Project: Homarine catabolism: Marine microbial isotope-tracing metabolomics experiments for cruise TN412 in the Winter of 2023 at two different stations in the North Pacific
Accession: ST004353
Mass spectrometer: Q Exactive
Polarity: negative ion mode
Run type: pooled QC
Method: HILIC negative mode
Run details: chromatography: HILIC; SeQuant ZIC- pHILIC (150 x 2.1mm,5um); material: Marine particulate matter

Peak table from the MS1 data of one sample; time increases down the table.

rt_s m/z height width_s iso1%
781 117.045 1.5e5 7 -
781 150.030 1.5e5 36 -
781 123.019 1.5e5 34 -
781 93.045 1.5e5 7 -
781 138.030 1.4e5 55 -
781 169.051 1.4e5 23 -
781 127.050 1.3e5 21 -
781 200.057 1.3e5 34 -
781 162.078 1.3e5 38 -
781 213.089 1.3e5 55 -
781 117.020 1.2e5 7 -
781 94.040 1.1e5 41 -
781 196.062 1.0e5 38 -
781 199.073 9.5e4 64 -
781 172.051 9.5e4 8 -
781 176.057 9.3e4 17 -
781 176.046 9.2e4 41 -
781 149.082 9.2e4 19 -
781 243.100 9.1e4 9 -
781 147.055 8.6e4 16 -
781 177.041 8.5e4 17 -
781 97.003 7.6e4 38 -
781 96.044 7.5e4 20 -
781 103.029 7.5e4 6 -
781 255.100 7.0e4 38 -
781 131.060 6.3e4 52 -
781 152.082 6.0e4 42 -
781 155.045 5.6e4 9 -
781 224.094 5.5e4 11 -
781 217.084 5.5e4 18 -
781 269.116 5.4e4 6 -
781 230.068 5.0e4 9 -
781 80.024 5.0e4 14 -
781 244.084 4.9e4 40 -
781 64.005 4.9e4 6 -
782 156.942 1.9e5 201 -
782 114.019 1.7e5 9 -
782 246.930 1.5e5 130 -
782 158.071 1.4e5 53 -
782 191.057 1.2e5 59 -
782 222.915 1.0e5 47 -
782 158.035 9.8e4 14 -
782 226.054 9.2e4 16 -
782 84.044 8.9e4 38 -
782 312.902 7.2e4 67 -
782 239.105 7.0e4 8 -
782 187.098 5.3e4 47 -
782 192.077 4.9e4 8 -
782 188.939 7.8e4 71 -
782 304.921 6.8e4 16 -
782 118.004 6.5e4 32 -
782 125.071 6.4e4 31 -
782 137.071 5.8e4 76 -
782 220.084 5.7e4 31 -
782 101.034 5.7e4 56 -
782 182.057 5.2e4 21 -
782 168.041 5.0e4 28 -
783 100.039 1.2e5 54 -
783 121.028 8.8e4 7 -
783 134.059 5.2e4 21 -
783 144.019 5.1e4 46 -
783 259.920 5.0e4 14 -
784 188.057 1.3e5 52 -
784 107.037 1.3e5 6 -
784 84.027 1.0e5 22 -
784 88.003 5.3e4 15 -
785 86.024 3.8e5 34 -
785 125.035 3.0e5 30 -
785 84.019 1.9e5 39 -
785 98.035 1.5e5 16 -
785 135.030 1.3e5 41 -
785 115.050 7.0e4 26 -
785 163.070 5.2e4 26 -
786 280.906 9.6e4 33 -
786 187.073 5.8e4 18 -
786 66.017 5.1e4 38 -
787 141.001 9.0e4 118 -
788 123.038 5.5e4 49 -
789 415.146 2.2e5 10 -
789 214.081 1.7e5 130 -
789 94.003 1.3e5 15 -
789 72.992 8.6e4 17 -
789 116.034 7.1e4 19 -
789 85.040 6.6e4 49 -
789 194.905 6.2e4 15 -
789 207.088 5.4e4 11 -
789 68.024 5.1e4 6 -
790 152.046 1.9e5 8 -
790 182.047 9.6e4 18 -
790 185.046 8.3e4 53 -
790 151.070 5.6e4 21 -
790 149.071 4.9e4 20 -
791 149.046 3.4e5 7 -
791 146.071 3.1e5 7 -
791 166.061 1.8e5 7 -
791 161.083 1.8e5 7 -
791 201.078 1.8e5 6 -
791 184.062 1.7e5 7 -
791 158.046 1.6e5 7 -
791 120.019 1.6e5 18 -
791 183.067 1.5e5 59 -
791 228.089 1.5e5 7 -
791 174.067 1.4e5 7 -
791 174.078 1.2e5 7 -
791 176.082 1.1e5 17 -
791 203.093 1.1e5 18 -
791 204.089 1.1e5 15 -
791 179.057 1.0e5 16 -
791 155.035 9.9e4 15 -
791 119.035 8.8e4 31 -
791 241.084 8.6e4 29 -
791 188.094 8.5e4 74 -
791 215.093 8.4e4 17 -
791 223.073 7.0e4 16 -
791 149.035 6.9e4 9 -
791 218.068 6.4e4 4 -
791 240.089 6.2e4 7 -
791 96.019 6.0e4 30 -
791 78.958 5.8e4 23 -
791 190.974 4.8e4 15 -
791 186.067 4.8e4 19 -
792 124.051 5.4e5 15 -
792 140.965 3.1e5 191 -
792 99.019 2.7e5 76 -
792 210.078 1.8e5 16 -
792 200.094 1.5e5 7 -
792 110.024 9.3e4 62 -
792 230.105 9.2e4 26 -
792 242.105 8.9e4 26 -
792 126.030 7.6e4 43 -
792 174.041 6.2e4 11 -
792 107.060 4.8e4 36 -
792 80.024 4.8e4 7 -
793 171.006 2.0e5 13 -
794 80.011 1.3e5 165 -
795 87.044 3.3e5 123 -
795 61.017 2.8e5 15 -
795 162.959 1.3e5 74 -
795 203.928 5.9e4 12 -
795 164.065 7.0e4 49 -
796 92.049 1.1e5 121 -
797 61.017 3.3e5 22 -
797 73.028 3.0e5 94 -
797 147.029 2.2e5 8 -
797 370.892 4.9e4 20 -
798 323.029 8.1e4 8 -
800 100.984 3.2e5 13 -
800 107.037 9.1e4 7 -
800 135.038 6.7e4 17 -
801 76.987 3.2e5 4 -
801 110.043 1.4e5 10 -
801 213.089 9.5e4 12 -
801 149.082 5.7e4 7 -
801 96.911 4.9e4 17 -
804 61.001 2.3e5 7 -
804 181.051 5.0e4 21 -
806 101.060 1.9e5 138 -
806 166.957 6.8e4 93 -
808 76.987 3.9e5 5 -
809 82.040 5.5e5 5 -
809 96.032 5.3e4 38 -
810 145.013 1.6e5 11 -
811 177.040 5.0e4 24 -
812 115.075 2.9e5 220 -
812 101.023 1.1e5 15 -
814 75.993 2.6e5 217 -
816 137.940 7.1e4 37 -
817 247.912 6.4e4 9 -
817 262.908 4.7e4 59 -
818 185.083 9.0e4 24 -
818 256.911 8.5e4 11 -
819 333.060 8.8e4 11 -
821 61.017 5.5e5 18 -
821 61.001 2.5e5 8 -
823 89.023 1.0e5 18 -
823 265.910 5.9e4 49 -
825 180.077 5.4e4 13 -
825 229.084 5.3e4 16 -
826 76.990 3.0e5 217 -
826 167.057 5.0e4 22 -
826 142.962 6.5e4 54 -
826 72.992 5.3e4 14 -
826 244.903 4.9e4 11 -
827 157.015 2.6e5 182 -
827 116.034 5.7e4 24 -
828 121.051 4.9e5 15 -
828 110.035 4.8e5 13 -
828 65.997 4.5e5 13 -
828 90.009 4.1e5 13 -
828 108.019 3.5e5 18 -
828 93.008 3.5e5 13 -
828 93.033 3.1e5 145 -
828 67.029 2.9e5 9 -
828 180.957 2.8e5 131 -
828 76.987 2.7e5 10 -
828 125.035 2.4e5 9 -
828 99.019 2.2e5 14 -
828 111.019 2.1e5 16 -
828 175.024 2.1e5 9 -
828 160.051 1.9e5 15 -
828 158.007 1.7e5 130 -
828 184.062 1.4e5 10 -
828 143.107 1.4e5 58 -
828 117.020 1.2e5 14 -
828 120.019 1.1e5 15 -
828 112.039 9.6e4 6 -
828 137.046 9.4e4 9 -
828 146.054 8.9e4 7 -
828 138.019 8.3e4 13 -
828 61.027 7.8e4 22 -
828 129.030 7.4e4 11 -
828 96.019 6.4e4 9 -
828 115.014 5.7e4 13 -
828 73.016 5.6e4 17 -
828 87.019 5.5e4 67 -
828 188.094 4.9e4 12 -
829 61.036 7.5e4 92 -
829 182.955 5.1e4 41 -
832 100.984 3.2e5 85 -
832 198.956 7.8e4 94 -
832 256.947 5.3e4 57 -
834 103.003 2.3e5 9 -
834 174.974 5.7e4 14 -
835 179.055 2.1e5 11 -
835 92.049 1.0e5 33 -
836 91.021 3.2e5 178 -
836 121.028 2.3e5 9 -
836 115.003 6.6e4 15 -
837 165.019 5.3e5 9 10
837 212.236 5.1e4 16 -
839 61.017 3.0e5 15 -
840 148.961 1.8e5 63 18
840 211.912 6.5e4 14 -
841 137.027 5.3e4 6 -
842 130.040 5.2e5 3 -
843 92.032 1.1e5 8 -
844 134.981 1.1e5 96 -
844 61.003 7.4e4 9 -
844 298.896 5.3e4 11 -
844 206.937 5.0e4 16 -
845 265.910 5.3e4 19 -
845 151.070 5.3e4 10 -
845 119.048 5.1e4 4 -
846 238.948 1.2e5 116 -
846 169.098 5.6e4 21 -
847 98.035 1.2e5 9 -
848 88.003 4.8e4 8 -
849 118.040 4.9e5 9 -
849 94.003 9.8e4 8 -
849 241.084 5.7e4 10 -
849 322.919 4.9e4 23 -
849 139.062 4.9e4 16 -
850 257.921 6.1e4 12 -
851 178.073 6.0e4 10 -
851 164.057 5.9e4 18 -
851 247.912 5.7e4 17 -
851 197.083 5.3e4 23 -
853 101.034 6.4e4 55 -
856 249.921 5.2e4 13 -
856 144.974 5.5e4 103 -
858 214.081 1.1e5 7 -
858 176.065 4.9e4 18 -
860 264.928 4.9e4 14 -
862 119.024 2.8e5 55 -
862 174.066 1.6e5 42 -
862 230.105 1.0e5 13 -
862 103.029 6.9e4 42 -
862 192.077 6.5e4 34 -
862 188.082 5.7e4 13 -
862 144.019 5.3e4 36 -
862 236.915 5.3e4 26 -
862 134.059 5.1e4 28 -
862 187.098 4.9e4 15 -
863 95.024 5.3e5 24 -
863 107.024 5.3e5 23 7
863 137.054 9.8e4 6 -
863 147.055 8.8e4 45 -
863 101.034 6.8e4 9 -
863 201.089 6.5e4 33 -
863 219.088 6.4e4 32 -
863 227.105 6.2e4 5 -
863 179.093 6.2e4 15 -
863 272.924 5.6e4 82 -
863 151.070 5.6e4 34 -
863 168.041 5.6e4 12 -
863 346.877 4.9e4 103 -
864 84.027 1.3e5 40 -
866 190.974 7.0e4 37 -
866 163.050 5.2e4 9 -
869 138.066 3.8e5 36 -
869 99.019 2.6e5 50 -
869 116.939 7.4e4 12 -
870 61.115 1.9e5 23 -
870 92.032 1.4e5 36 -
870 162.078 1.4e5 40 -
870 107.037 1.4e5 11 -
870 243.100 8.0e4 51 -
870 182.047 7.6e4 50 -
870 108.044 7.4e4 19 -
870 93.028 7.4e4 45 -
870 214.933 7.2e4 13 -
870 226.073 7.1e4 33 -
870 96.019 5.8e4 18 -
870 85.003 5.8e4 44 -
870 203.928 5.2e4 21 -
870 256.947 5.0e4 33 -
871 61.027 9.0e4 38 -
871 72.008 8.6e4 30 -
871 188.954 7.5e4 44 -
871 163.070 6.0e4 13 -
871 190.062 6.4e4 51 -
871 80.024 5.9e4 10 -
871 108.032 5.7e4 21 -
871 186.066 5.5e4 10 -
871 152.082 5.3e4 22 -
872 110.043 1.6e5 36 -
873 150.030 1.6e5 25 -
873 121.028 1.0e5 14 -
873 180.077 9.7e4 52 -
873 162.030 8.8e4 46 -
873 158.054 6.5e4 29 -
873 83.032 6.3e4 21 -
873 64.005 5.6e4 14 -
873 153.030 5.4e4 27 -
873 129.045 5.0e4 32 -
874 268.919 6.2e4 14 -
874 245.914 4.8e4 15 -
875 132.983 2.7e5 134 -
875 215.009 6.1e4 19 -
876 61.017 3.6e5 6 -
876 259.023 5.0e4 6 -
877 267.100 5.1e4 34 -
878 172.051 9.0e4 41 -
878 72.992 7.4e4 30 -
878 265.910 6.3e4 23 -
878 137.071 5.3e4 43 -
879 76.987 4.7e5 14 -
879 141.030 6.8e4 46 -
879 224.094 6.3e4 51 -
879 223.073 6.2e4 51 -
879 77.013 5.8e4 10 -
879 141.020 5.8e4 8 -
879 92.013 5.6e4 18 -
880 175.062 4.7e5 41 -
880 162.066 4.4e5 54 -
880 186.078 4.0e5 52 -
880 146.071 3.3e5 54 -
880 187.062 2.9e5 30 -
880 204.089 1.5e5 10 -
880 203.093 1.4e5 29 -
880 117.045 1.2e5 40 -
880 147.030 1.2e5 47 -
880 126.030 9.4e4 17 -
880 154.061 9.3e4 19 -
880 123.067 9.0e4 19 -
880 176.057 8.7e4 32 -
880 185.046 7.7e4 17 -
880 119.048 7.1e4 17 -
880 115.050 6.4e4 37 -
880 207.088 6.0e4 41 -
880 182.056 5.8e4 17 -
880 167.057 5.7e4 53 -
880 246.100 4.9e4 16 -
880 174.041 4.7e4 30 -
881 124.051 5.1e5 25 -
881 147.067 4.9e5 52 -
881 121.040 4.6e5 54 -
881 144.056 3.8e5 38 -
881 116.024 3.7e5 53 -
881 177.077 3.7e5 46 -
881 160.051 3.0e5 34 -
881 161.046 2.9e5 45 -
881 133.040 2.7e5 36 -
881 202.073 2.6e5 34 -
881 146.035 2.6e5 46 -
881 117.020 2.0e5 11 -
881 201.078 1.9e5 46 -
881 164.046 1.8e5 47 -
881 185.083 1.7e5 36 -
881 156.056 1.7e5 42 -
881 160.062 1.7e5 37 -
881 188.057 1.5e5 18 -
881 164.082 1.5e5 53 -
881 178.061 1.5e5 19 -
881 191.093 1.4e5 26 -
881 95.060 1.2e5 35 -
881 115.014 1.2e5 11 -
881 155.035 1.2e5 26 -
881 151.062 1.2e5 36 -
881 176.046 1.1e5 11 -
881 159.030 1.1e5 33 -
881 149.035 1.1e5 8 -
881 188.094 1.0e5 29 -
881 148.062 9.5e4 33 -
881 199.062 9.3e4 41 -
881 158.035 8.8e4 18 -
881 129.030 8.5e4 19 -
881 199.073 8.3e4 48 -
881 255.100 8.3e4 38 -
881 241.084 7.9e4 32 -
